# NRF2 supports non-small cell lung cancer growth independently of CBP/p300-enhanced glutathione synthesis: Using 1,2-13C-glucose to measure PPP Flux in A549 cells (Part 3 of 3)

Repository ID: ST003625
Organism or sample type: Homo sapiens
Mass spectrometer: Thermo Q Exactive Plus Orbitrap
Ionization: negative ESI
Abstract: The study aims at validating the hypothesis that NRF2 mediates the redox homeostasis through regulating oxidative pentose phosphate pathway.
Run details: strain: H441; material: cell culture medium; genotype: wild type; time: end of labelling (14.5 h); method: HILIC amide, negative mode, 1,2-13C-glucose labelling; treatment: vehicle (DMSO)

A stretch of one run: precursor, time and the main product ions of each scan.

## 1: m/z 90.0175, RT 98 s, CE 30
90.018;100.0, 72.016;6.8, 61.019;3.9

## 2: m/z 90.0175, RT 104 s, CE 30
90.018;100.0, 61.019;7.3, 72.016;4.2

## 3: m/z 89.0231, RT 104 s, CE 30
89.020;100.0, 59.013;97.7, 89.024;74.0
71.013;58.4, 52.950;27.3, 60.016;26.7
62.908;22.3, 73.908;21.0

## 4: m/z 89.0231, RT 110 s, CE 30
89.024;100.0, 59.012;52.3, 71.013;25.7
75.080;13.2

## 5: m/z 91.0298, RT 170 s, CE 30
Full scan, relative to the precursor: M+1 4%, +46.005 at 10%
91.029;100.0, 50.002;8.1, 64.018;1.8
73.019;1.4, 89.014;0.7, 84.884;0.5

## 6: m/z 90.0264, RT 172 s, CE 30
90.026;100.0, 88.012;3.4, 50.915;2.8

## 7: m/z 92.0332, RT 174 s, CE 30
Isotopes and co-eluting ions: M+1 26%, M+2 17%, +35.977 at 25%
92.033;100.0, 65.013;35.4, 51.006;4.9

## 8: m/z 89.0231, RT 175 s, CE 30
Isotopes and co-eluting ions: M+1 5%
89.023;100.0, 71.013;2.5, 87.007;1.8

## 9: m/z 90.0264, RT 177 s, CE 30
90.026;100.0, 72.016;3.2, 88.011;2.1

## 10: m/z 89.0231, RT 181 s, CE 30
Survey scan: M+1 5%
89.023;100.0, 71.012;2.7, 87.007;2.0

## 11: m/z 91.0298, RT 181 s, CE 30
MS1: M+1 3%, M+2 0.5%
91.030;100.0, 50.002;2.2, 73.019;1.9
89.014;1.2, 64.018;0.5

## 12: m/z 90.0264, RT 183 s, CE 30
90.026;100.0, 88.011;2.8

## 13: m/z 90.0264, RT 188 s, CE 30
90.026;100.0, 59.321;3.1, 88.037;3.1
63.519;3.1

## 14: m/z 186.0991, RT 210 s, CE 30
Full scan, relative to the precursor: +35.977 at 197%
61.025;100.0, 60.019;54.6, 73.025;32.3
124.065;16.3, 91.036;16.1, 92.042;14.9
72.019;14.1, 74.031;11.0, 117.048;10.4
105.048;9.2, 124.075;8.8, 125.096;6.6
59.013;6.5, 93.048;5.7, 95.980;5.1
89.054;5.1

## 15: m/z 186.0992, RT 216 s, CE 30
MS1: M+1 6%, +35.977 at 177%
61.025;100.0, 60.019;43.8, 73.025;28.5
124.065;20.4, 72.019;19.5, 92.042;18.5
91.036;12.9, 105.048;11.0, 59.013;9.5
93.048;9.3, 104.042;8.8, 117.048;8.3
74.032;8.1, 89.053;5.5, 95.979;5.1
125.095;5.0

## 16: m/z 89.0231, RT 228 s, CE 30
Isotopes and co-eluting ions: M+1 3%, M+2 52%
89.023;100.0, 59.013;6.7, 71.013;4.0
60.093;3.1, 56.715;2.9, 83.426;2.5

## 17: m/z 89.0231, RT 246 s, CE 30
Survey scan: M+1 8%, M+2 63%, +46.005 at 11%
89.023;100.0, 59.013;8.7, 56.042;3.5
61.987;3.2

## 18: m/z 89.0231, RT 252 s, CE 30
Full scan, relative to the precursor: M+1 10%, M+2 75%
89.023;100.0, 71.013;5.8, 59.013;4.2
79.905;3.9, 79.115;3.5, 64.927;3.2

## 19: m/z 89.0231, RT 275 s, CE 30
89.023;100.0, 60.992;39.4, 59.012;18.7
71.013;9.2

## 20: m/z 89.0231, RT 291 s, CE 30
89.023;100.0, 60.992;21.5, 59.013;15.8

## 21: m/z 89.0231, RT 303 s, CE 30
89.023;100.0, 59.013;16.0, 60.992;9.8
61.936;5.1, 56.082;4.4

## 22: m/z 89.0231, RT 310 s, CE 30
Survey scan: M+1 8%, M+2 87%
89.023;100.0, 60.992;12.3, 59.013;11.9

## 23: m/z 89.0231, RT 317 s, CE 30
89.023;100.0, 59.012;10.4, 60.992;8.6
50.043;6.4

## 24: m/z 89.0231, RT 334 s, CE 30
89.023;100.0, 59.013;12.0, 60.992;10.5
70.127;5.9, 70.574;5.3, 68.539;5.2
61.270;5.2

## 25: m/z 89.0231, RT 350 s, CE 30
89.023;100.0, 59.013;16.6, 60.992;9.2
87.044;6.4

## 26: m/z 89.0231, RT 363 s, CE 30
89.023;100.0, 60.992;15.7, 59.013;14.2

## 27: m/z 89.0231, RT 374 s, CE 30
89.023;100.0, 59.012;15.5, 60.992;7.9
51.907;7.5, 80.053;6.7

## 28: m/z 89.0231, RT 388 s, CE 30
89.023;100.0, 59.013;16.1, 60.992;9.3
53.705;5.0

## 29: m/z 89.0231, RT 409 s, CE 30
89.023;100.0, 59.013;10.0, 87.008;6.4
61.739;6.4

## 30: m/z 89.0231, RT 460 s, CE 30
89.023;100.0, 59.013;9.8, 60.992;9.3
79.305;7.9
